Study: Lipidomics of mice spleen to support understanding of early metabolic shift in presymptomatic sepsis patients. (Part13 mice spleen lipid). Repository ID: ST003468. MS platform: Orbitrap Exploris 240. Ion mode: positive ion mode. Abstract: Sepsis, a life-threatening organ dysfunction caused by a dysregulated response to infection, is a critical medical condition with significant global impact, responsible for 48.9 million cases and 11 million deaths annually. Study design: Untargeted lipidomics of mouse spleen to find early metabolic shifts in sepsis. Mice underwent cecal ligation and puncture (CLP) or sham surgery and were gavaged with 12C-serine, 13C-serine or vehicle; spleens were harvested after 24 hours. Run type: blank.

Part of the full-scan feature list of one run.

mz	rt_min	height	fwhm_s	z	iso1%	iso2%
745.456	18.91	5.1e4	8	-	-	-
226.159	18.91	5.1e4	8	-	-	-
813.593	18.92	6.6e4	9	-	-	-
257.197	18.92	5.7e4	40	-	-	-
985.729	18.93	9.7e4	55	-	-	-
1130.335	18.93	7.9e4	30	-	-	-
795.582	18.93	6.8e4	13	-	-	-
953.041	18.93	6.5e4	5	-	-	-
699.515	18.93	5.6e4	9	1	69	-
876.638	18.93	5.3e4	13	-	-	-
573.359	18.93	5.1e4	20	-	-	-
1080.793	18.93	4.9e4	25	-	-	-
1014.752	18.94	7.3e4	99	-	-	-
895.333	18.94	6.3e4	4	-	-	-
229.180	18.94	5.6e4	14	-	-	-
789.077	18.94	5.1e4	9	-	-	-
760.548	18.95	7.8e4	3	-	-	-
695.522	18.95	6.0e4	7	-	-	-
894.662	18.95	5.7e4	7	-	-	-
614.449	18.95	5.1e4	5	-	-	-
789.483	18.95	4.8e4	5	-	-	-
721.206	18.96	1.2e5	9	-	-	-
714.527	18.96	7.3e4	21	-	-	-
890.651	18.96	5.4e4	5	-	-	-
659.514	18.96	4.8e4	33	-	-	-
824.602	18.97	6.3e4	3	-	-	-
1008.731	18.97	5.9e4	18	-	-	-
956.707	18.97	5.5e4	14	-	-	-
447.904	18.97	5.2e4	9	-	-	-
856.636	18.98	7.5e4	22	-	-	-
741.546	18.98	6.4e4	10	-	-	-
521.829	18.98	6.0e4	70	-	-	-
615.454	18.98	5.9e4	15	-	-	-
587.868	18.98	5.9e4	5	-	-	-
595.372	18.98	4.8e4	14	-	-	-
754.552	18.98	4.7e4	5	-	-	-
758.667	18.99	1.4e5	148	-	-	-
817.943	18.99	9.8e4	71	-	-	-
861.630	18.99	6.9e4	5	-	-	-
806.592	18.99	6.4e4	7	-	-	-
1068.646	18.99	5.1e4	8	-	-	-
298.347	18.99	4.8e4	11	-	-	-
623.804	19.00	8.2e4	29	-	-	-
798.925	19.00	6.6e4	15	-	-	-
653.407	19.00	5.2e4	7	-	-	-
759.568	19.02	1.4e5	17	-	-	-
835.617	19.02	7.9e4	11	-	-	-
705.520	19.02	6.1e4	36	-	-	-
757.647	19.02	5.5e4	8	-	-	-
909.555	19.02	5.5e4	29	-	-	-
343.131	19.02	4.9e4	3	-	-	-
607.960	19.03	5.6e4	30	-	-	-
837.620	19.03	5.6e4	11	-	-	-
1077.768	19.03	5.6e4	4	-	-	-
786.578	19.03	5.4e4	6	-	-	-
865.528	19.03	5.1e4	30	-	-	-
760.226	19.04	7.7e4	9	-	-	-
740.883	19.04	6.3e4	16	-	-	-
285.154	19.04	6.3e4	76	-	-	-
832.607	19.04	6.2e4	4	-	-	-
979.764	19.04	5.5e4	17	-	-	-
808.593	19.05	7.3e4	9	-	-	-
933.693	19.05	7.0e4	18	-	-	-
800.716	19.05	6.5e4	119	-	-	-
682.514	19.05	6.4e4	21	-	-	-
820.602	19.05	5.8e4	16	-	-	-
991.734	19.05	5.6e4	12	-	-	-
551.345	19.05	5.6e4	7	-	-	-
760.057	19.06	8.6e4	5	2	99	-
767.562	19.06	6.7e4	20	-	-	-
674.504	19.06	6.3e4	31	-	-	-
718.529	19.06	6.2e4	7	-	-	-
1091.743	19.06	6.1e4	31	-	-	-
569.420	19.06	5.7e4	24	-	-	-
665.460	19.06	5.3e4	20	-	-	-
210.110	19.07	1.2e5	245	-	-	-
743.546	19.07	8.9e4	24	-	-	-
911.664	19.07	7.9e4	10	-	-	-
520.436	19.07	5.9e4	16	-	-	-
815.597	19.07	5.9e4	3	-	-	-
436.261	19.07	5.7e4	13	-	-	-
658.477	19.07	5.1e4	11	-	-	-
499.816	19.07	4.9e4	9	-	-	-
985.231	19.08	1.1e5	18	-	-	-
604.456	19.08	7.2e4	28	-	-	-
1063.785	19.08	6.7e4	47	-	-	-
914.347	19.08	6.5e4	57	-	-	-
748.311	19.08	6.0e4	5	-	-	-
656.494	19.08	5.8e4	35	-	-	-
700.520	19.08	5.8e4	13	-	-	-
789.482	19.08	5.2e4	5	-	-	-
723.582	19.08	5.2e4	7	-	-	-
701.192	19.09	1.0e5	59	-	-	-
735.536	19.09	9.6e4	15	-	-	-
701.860	19.09	8.8e4	22	-	-	-
663.166	19.09	8.6e4	62	-	-	-
780.571	19.09	6.9e4	8	-	-	-
830.609	19.09	6.7e4	9	-	-	-
934.029	19.09	6.6e4	14	-	-	-
691.507	19.09	6.0e4	20	-	-	-
508.457	19.09	5.9e4	39	-	-	-
402.270	19.09	5.5e4	7	-	-	-
972.388	19.09	5.3e4	9	-	-	-
768.060	19.09	4.8e4	8	-	-	-
983.716	19.09	4.7e4	8	-	-	-
772.567	19.11	1.0e5	9	-	-	-
450.415	19.11	8.5e4	234	-	-	-
792.575	19.11	7.4e4	4	-	-	-
321.263	19.11	5.8e4	21	-	-	-
875.319	19.11	5.7e4	7	-	-	-
981.597	19.11	5.3e4	9	-	-	-
823.600	19.11	5.2e4	3	-	-	-
839.625	19.13	1.4e5	61	2	87	-
643.151	19.13	8.6e4	88	-	-	-
590.551	19.13	7.6e4	183	-	-	-
553.408	19.13	6.1e4	89	-	-	-
491.309	19.13	5.5e4	16	-	-	-
614.410	19.13	4.8e4	5	-	-	-
688.520	19.14	7.9e4	136	-	-	-
770.563	19.14	7.0e4	13	-	-	-
784.242	19.14	7.0e4	5	3	94	-
782.581	19.14	6.5e4	13	-	-	-
732.446	19.14	5.9e4	11	-	-	-
559.425	19.14	5.3e4	47	-	-	-
573.441	19.14	4.9e4	5	-	-	-
1025.625	19.14	4.7e4	4	-	-	-
445.346	19.15	8.8e4	90	-	-	-
834.616	19.15	7.4e4	7	-	-	-
587.869	19.15	6.4e4	7	-	-	-
821.604	19.15	6.4e4	6	-	-	-
717.523	19.15	6.0e4	5	-	-	-
631.393	19.15	5.9e4	11	-	-	-
819.594	19.15	5.6e4	16	-	-	-
535.335	19.15	5.2e4	11	-	-	-
719.289	19.15	5.1e4	5	-	-	-
611.628	19.15	5.1e4	16	-	-	-
1129.833	19.15	5.0e4	18	-	-	-
1006.720	19.16	1.2e5	234	-	-	-
788.680	19.16	7.9e4	26	-	-	-
554.427	19.16	7.2e4	64	-	-	-
953.376	19.16	5.3e4	7	-	-	-
652.412	19.16	4.7e4	11	-	-	-
757.556	19.17	6.9e4	9	-	-	-
497.424	19.17	6.1e4	85	-	-	-
498.452	19.18	6.4e4	207	-	-	-
755.552	19.18	6.4e4	13	-	-	-
385.179	19.18	6.2e4	169	-	-	-
516.374	19.18	6.2e4	66	-	-	-
666.687	19.18	5.2e4	25	-	-	-
775.566	19.19	8.5e4	13	-	-	-
636.980	19.19	8.5e4	83	-	-	-
859.628	19.19	8.2e4	6	-	-	-
731.036	19.19	7.4e4	7	-	-	-
734.528	19.19	6.6e4	13	-	-	-
534.283	19.19	5.6e4	65	-	-	-
363.310	19.19	4.8e4	4	-	-	-
466.374	19.19	4.8e4	7	-	-	-
736.206	19.19	4.7e4	9	-	-	-
767.064	19.20	8.8e4	14	-	-	-
604.790	19.20	8.3e4	22	-	-	-
890.651	19.20	8.1e4	6	1	57	-
760.549	19.20	7.2e4	22	-	-	-
220.003	19.20	6.9e4	145	-	-	-
835.616	19.20	6.7e4	5	-	-	-
469.296	19.20	6.6e4	28	-	-	-
856.638	19.20	6.0e4	11	-	-	-
797.584	19.20	5.5e4	9	-	-	-
427.267	19.20	5.3e4	16	-	-	-
953.581	19.20	4.7e4	24	-	-	-
681.845	19.21	8.7e4	105	-	-	-
717.023	19.21	7.2e4	5	-	-	-
284.910	19.21	4.9e4	7	-	-	-
875.652	19.22	1.1e5	41	-	-	-
726.531	19.22	9.0e4	6	-	-	-
1076.765	19.22	6.7e4	20	-	-	-
425.364	19.22	6.6e4	50	-	-	-
643.819	19.22	6.2e4	11	-	-	-
1034.823	19.22	5.9e4	24	-	-	-
595.371	19.22	5.5e4	5	-	-	-
496.384	19.22	4.7e4	26	-	-	-
789.483	19.22	4.7e4	13	-	-	-
357.147	19.24	9.6e4	132	-	-	-
1043.773	19.24	7.6e4	36	-	-	-
758.223	19.24	6.1e4	15	-	-	-
673.494	19.24	5.7e4	8	-	-	-
838.616	19.24	5.6e4	7	-	-	-
1080.792	19.24	5.3e4	12	-	-	-
956.708	19.24	5.2e4	10	-	-	-
1034.678	19.25	1.2e5	259	-	-	-
733.547	19.25	1.0e5	14	-	-	-
287.200	19.26	1.1e5	199	-	-	-
777.074	19.26	6.7e4	5	-	-	-
1159.355	19.26	5.7e4	27	-	-	-
573.441	19.26	5.7e4	15	-	-	-
816.095	19.26	5.0e4	4	-	-	-
672.491	19.28	8.0e4	64	-	-	-
585.443	19.28	7.7e4	84	-	-	-
745.879	19.28	6.3e4	5	-	-	-
584.359	19.28	5.3e4	37	-	-	-
387.214	19.28	5.3e4	5	-	-	-
